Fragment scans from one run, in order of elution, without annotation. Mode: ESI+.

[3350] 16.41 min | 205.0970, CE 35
188.0861:100

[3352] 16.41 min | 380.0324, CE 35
312.0080:100

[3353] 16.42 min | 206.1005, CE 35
188.2647:5 189.0914:100

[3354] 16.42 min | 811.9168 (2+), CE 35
666.1115:8 666.8428:10 680.1559:26 680.8513:46 681.4761:11 722.6968:5 723.5319:14 728.3422:6 736.7741:40 737.4929:100 788.9550:23 794.1203:15 1066.5469:6 1067.4507:7 1164.6306:9 1165.6836:14 1166.4916:14 1223.5830:8

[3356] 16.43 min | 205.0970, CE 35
188.0701:100

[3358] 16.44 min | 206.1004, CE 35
189.0822:100

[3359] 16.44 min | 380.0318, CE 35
311.9182:100

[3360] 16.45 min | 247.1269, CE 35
86.0610:12 187.1205:15 188.0327:12 189.0231:21 191.1248:17 201.0966:100 203.1201:36 204.1004:12 205.1751:35 209.1644:15 211.1090:23 217.2691:47 218.1135:83 219.1870:37 223.7614:14 229.1077:83 230.0314:15 237.9983:16

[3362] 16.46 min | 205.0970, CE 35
188.0917:100

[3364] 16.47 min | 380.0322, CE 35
311.9745:100

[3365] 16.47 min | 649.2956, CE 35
188.0415:44 205.1642:100 486.2477:1 587.4042:1 617.4651:1

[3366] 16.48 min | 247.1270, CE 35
145.1064:12 157.1444:7 159.0245:9 165.1310:16 177.0956:8 187.1170:33 189.1247:26 199.2026:12 201.1961:35 203.0997:15 205.1554:10 211.1755:12 215.1015:8 217.2776:29 218.1946:24 219.0759:27 229.1183:100 238.2841:9

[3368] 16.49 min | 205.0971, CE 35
188.0520:100

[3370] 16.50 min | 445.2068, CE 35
169.2032:24 205.1035:44 225.2523:20 265.0473:27 270.2625:39 306.1805:39 306.8256:20 314.2193:29 320.8739:58 347.1974:48 385.3890:93 399.0629:100 403.3633:25 418.3180:31 427.0271:21 428.0508:94 429.1123:23 435.7896:24

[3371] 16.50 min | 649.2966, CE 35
188.1949:42 205.2010:100 484.2634:2 538.4939:1 560.0538:2 582.9976:2 603.1453:2 607.9918:2

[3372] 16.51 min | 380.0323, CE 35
311.9466:100

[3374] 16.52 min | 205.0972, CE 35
188.0622:100

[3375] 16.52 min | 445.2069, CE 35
146.1558:14 182.0970:12 269.7722:11 275.1244:12 283.1676:20 297.9448:20 345.2573:30 347.3127:14 371.0690:32 376.0840:16 399.2283:100 400.0529:11 421.4124:28 423.7720:35 426.8179:11 427.5149:24 436.3760:26 437.2301:18

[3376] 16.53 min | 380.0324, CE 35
311.9540:100

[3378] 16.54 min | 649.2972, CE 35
188.1446:39 205.1943:100 209.9992:4 311.8042:7 365.2396:2 367.2162:2 419.3033:5 426.8704:2 455.4663:2 469.5268:9 498.8539:6 533.3906:10 541.2363:3 548.8569:7 603.4835:4 631.3459:11 638.2123:5 640.1854:8

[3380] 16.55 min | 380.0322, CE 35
311.9447:100

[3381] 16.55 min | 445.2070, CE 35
162.8907:51 283.0600:47 289.2395:80 311.9836:40 320.2590:49 324.2575:51 329.6957:40 347.2618:47 375.2580:32 385.2913:45 399.0087:47 414.4215:36 417.1065:64 422.7144:53 427.4228:100 428.2688:47 429.1171:33 435.6940:85

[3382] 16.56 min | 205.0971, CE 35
188.0889:100

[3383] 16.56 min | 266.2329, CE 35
138.0559:4 166.1488:12 167.1803:5 174.1494:6 175.0579:5 176.1797:4 202.0717:57 203.1626:5 204.2226:7 218.2495:4 221.1915:5 230.1217:7 236.1647:4 237.9558:100 248.0607:58 249.1459:10 257.0688:5 257.9458:5

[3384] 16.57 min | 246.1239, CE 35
156.2005:4 168.1616:5 170.9962:17 176.9224:8 180.1855:3 187.1224:3 190.1481:8 200.0488:17 204.0075:100 205.0362:8 208.8023:8 210.1870:16 211.1552:5 215.8217:13 218.0895:16 219.0502:4 228.1666:24 229.1929:6

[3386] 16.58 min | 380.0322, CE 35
311.9268:100

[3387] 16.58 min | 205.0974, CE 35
188.0969:100

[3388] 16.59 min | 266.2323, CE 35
119.0997:3 138.1265:4 166.1290:10 174.0704:5 174.9885:3 178.1242:3 192.1497:3 202.0708:66 202.9678:3 207.1700:2 223.2402:3 230.2289:3 236.1204:3 238.0922:100 239.1013:6 248.1899:21 249.1533:28 251.0513:2

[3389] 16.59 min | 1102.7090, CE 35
339.3775:5 485.3323:16 486.3314:15 487.2539:5 504.1924:4 607.2820:11 608.4052:8 647.3135:17 648.3073:28 665.1570:62 666.3358:100 835.3461:7 891.6299:4 892.4700:10 893.4784:9 971.5487:7 1044.4661:40 1084.4849:58

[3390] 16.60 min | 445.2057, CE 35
227.9781:17 283.1046:32 291.1635:68 299.0425:37 308.1505:100 316.1887:52 330.3928:39 346.4074:41 347.6939:41 366.9261:31 382.7979:19 384.4421:27 411.4659:15 413.4426:67 425.0738:13 427.1052:86 430.4935:15 436.1631:43

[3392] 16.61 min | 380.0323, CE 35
311.9141:100

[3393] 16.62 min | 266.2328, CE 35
115.1484:7 119.0928:2 166.0923:9 167.1235:4 174.0786:11 175.0667:2 177.1699:12 178.1860:22 202.0707:57 205.9774:4 207.1669:11 224.1922:2 230.1185:3 238.0170:100 239.1515:5 248.1432:15 249.1950:61 256.9852:2

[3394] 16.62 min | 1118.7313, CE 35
681.1422:67 857.5592:100 908.7322:66

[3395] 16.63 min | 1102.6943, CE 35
339.1373:8 485.3842:17 486.3646:15 487.2314:9 607.3436:11 608.3931:9 633.3762:8 647.3113:23 648.3502:34 665.2791:83 666.2332:100 892.3790:10 893.2998:7 971.4124:5 989.4807:8 1043.6268:6 1044.4900:23 1084.5547:51

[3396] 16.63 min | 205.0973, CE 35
161.1097:3 177.0621:1 188.0761:100

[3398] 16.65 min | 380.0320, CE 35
311.9443:100

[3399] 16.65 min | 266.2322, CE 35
115.1457:7 119.1461:3 138.0730:4 152.1152:5 153.1889:8 166.0991:14 167.2143:5 177.1116:13 178.1422:32 202.0578:57 207.2101:20 230.2584:3 238.0228:100 239.0533:3 247.9160:13 249.2150:94 250.9810:3 257.1910:6

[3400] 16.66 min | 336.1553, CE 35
129.0828:9 136.1519:2 177.1695:2 182.1467:2 203.2016:33 219.1581:2 221.2341:6 247.1336:50 248.2675:5 274.2916:2 285.8218:2 291.2422:2 297.2040:4 313.2817:12 314.2408:100 318.1998:4 322.1436:8 327.2596:68

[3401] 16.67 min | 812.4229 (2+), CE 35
667.2302:16 680.6143:40 681.3341:40 682.1015:6 723.0808:11 723.8502:11 737.1263:75 737.9512:100 789.4516:30 794.2024:8 794.9969:9 802.7894:6 1067.4385:6 1165.4758:13 1166.4482:17 1167.5121:13 1222.6158:6 1224.4500:8

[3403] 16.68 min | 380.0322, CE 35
311.9332:100

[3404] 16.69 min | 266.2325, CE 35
119.1309:4 138.0356:5 153.1935:2 166.1585:11 167.0946:14 173.9610:8 177.1314:9 178.1590:14 195.1031:4 201.9838:64 203.0055:5 207.1757:7 223.1061:3 238.0144:100 239.0716:6 248.0286:6 249.1609:26 257.2565:3

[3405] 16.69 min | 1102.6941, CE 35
339.3485:8 485.3073:20 486.2940:20 487.2231:7 607.4653:14 608.3889:10 633.4438:7 647.3634:32 648.3933:32 665.2235:87 666.2789:100 746.2584:8 860.4500:5 892.3180:13 893.3170:15 971.3197:9 1044.2933:35 1084.5430:56

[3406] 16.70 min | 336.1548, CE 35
129.1364:10 177.0854:3 182.1489:3 203.1113:39 204.2238:1 221.2383:4 229.1267:2 247.0956:60 248.2807:4 297.2642:3 304.2910:2 313.3235:12 314.1962:100 314.8595:15 318.0687:3 322.1881:4 327.1531:58 327.7976:15

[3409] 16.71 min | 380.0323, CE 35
311.9730:100

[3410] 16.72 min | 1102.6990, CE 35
357.3007:7 485.2842:17 486.2825:28 487.2714:7 607.3161:14 608.2959:10 647.2358:21 648.3776:29 665.2617:90 666.2535:100 746.3986:11 892.3973:7 893.3541:6 971.5945:10 989.4143:10 1044.4889:32 1084.0813:10 1084.7263:49

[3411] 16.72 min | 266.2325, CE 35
136.0874:3 151.9369:3 166.1219:19 167.1037:7 174.0410:6 178.1317:4 202.0516:57 212.1386:2 220.0529:3 221.2195:3 223.1156:3 224.0372:2 224.9205:2 229.9733:2 237.9354:100 239.0251:3 248.0953:8 249.2357:15

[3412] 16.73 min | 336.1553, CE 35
129.1002:7 182.0636:3 203.2051:26 221.1499:5 229.1038:2 237.1563:1 247.1564:44 248.2394:3 248.9969:3 261.1433:3 274.1953:1 295.0518:2 297.0803:4 313.2197:9 314.2249:100 318.0715:5 322.2313:4 327.2651:63

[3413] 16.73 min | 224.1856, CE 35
139.9573:8 145.0378:10 159.1472:20 161.2042:11 167.9508:10 178.2014:32 181.0609:10 181.9994:33 182.9990:72 187.0627:16 187.9523:14 189.0696:16 189.9332:21 190.7801:15 197.1612:100 200.8714:9 206.1872:70 208.1389:9

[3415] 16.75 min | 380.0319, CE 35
311.9305:100

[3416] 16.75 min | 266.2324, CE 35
85.0647:1 137.9434:4 166.0778:15 167.0191:6 174.0981:9 202.0524:46 203.8730:2 218.1634:1 220.0262:3 221.2733:1 222.1536:1 223.0587:4 224.0981:2 225.0092:1 237.9590:100 248.0295:11 249.1270:40 259.8685:3

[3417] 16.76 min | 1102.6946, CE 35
339.2462:9 485.3241:22 486.3050:14 487.2585:6 504.1907:8 607.0227:7 608.2129:12 632.5872:7 647.2383:20 648.2593:29 665.2856:76 666.3181:100 892.4148:13 893.4323:7 971.5725:6 989.4894:9 1044.2664:24 1084.5071:57

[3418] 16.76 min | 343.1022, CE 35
163.1655:25 181.0748:7 184.7869:3 255.0248:3 274.2662:4 275.0971:15 280.1155:10 297.0543:56 298.1560:85 301.8788:4 306.9672:3 310.9980:2 313.6795:3 314.9874:3 316.1501:3 324.8998:100 325.7170:3 334.1066:10

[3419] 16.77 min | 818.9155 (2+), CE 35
472.2109:10 665.9321:14 679.8256:29 680.5024:39 722.5052:14 736.5054:85 744.6202:12 777.6414:27 778.2625:36 779.0502:10 786.6370:100 787.5349:17 801.1372:17 994.3734:11 1065.4507:15 1164.4792:38 1165.6354:26 1221.5034:11

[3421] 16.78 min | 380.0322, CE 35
311.9189:100

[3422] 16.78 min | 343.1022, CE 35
163.0982:17 181.0775:8 209.1690:3 244.9553:4 268.2595:2 274.2094:9 275.0734:19 280.0947:7 282.9425:2 297.1489:63 298.1993:61 298.9606:2 302.1081:3 312.0965:4 315.8570:5 320.1619:2 325.1393:100 334.2895:5

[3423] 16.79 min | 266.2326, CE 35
138.1225:3 166.1080:8 167.1088:10 174.0072:4 176.1531:1 195.0950:8 202.0644:44 203.1419:1 210.2501:1 220.8967:3 222.0642:3 222.8535:3 225.2209:4 230.1996:4 238.0474:100 247.9976:5 249.0809:9 251.0699:2

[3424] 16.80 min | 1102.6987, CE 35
339.2555:10 392.2568:5 485.3052:18 486.3097:17 487.2885:6 607.4014:7 608.3837:6 647.3112:22 648.4390:24 665.2477:92 666.2339:100 746.3553:6 891.4443:8 892.5428:11 893.3429:9 971.5636:8 1044.4004:35 1084.6055:63

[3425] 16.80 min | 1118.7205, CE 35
534.6220:65 536.3340:100 987.8120:47

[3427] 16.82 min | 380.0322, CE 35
311.9172:100

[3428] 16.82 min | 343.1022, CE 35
130.9714:2 146.9833:2 163.1201:20 181.1071:10 235.7824:2 244.8320:3 269.8615:3 271.2640:2 274.1641:6 275.0527:21 280.8188:2 282.0733:3 283.3418:2 297.0790:43 298.2277:26 299.1964:2 324.8928:100 327.1391:3

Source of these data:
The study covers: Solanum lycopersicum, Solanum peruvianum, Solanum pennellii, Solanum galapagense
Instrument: LTQ-FT (Thermo Fisher Scientific)
Sample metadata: cultivar: Furikoma; tissue: fruit; organism: Solanum lycopersicum
Study: Comparison of fruit metabolites among tomato varieties 2
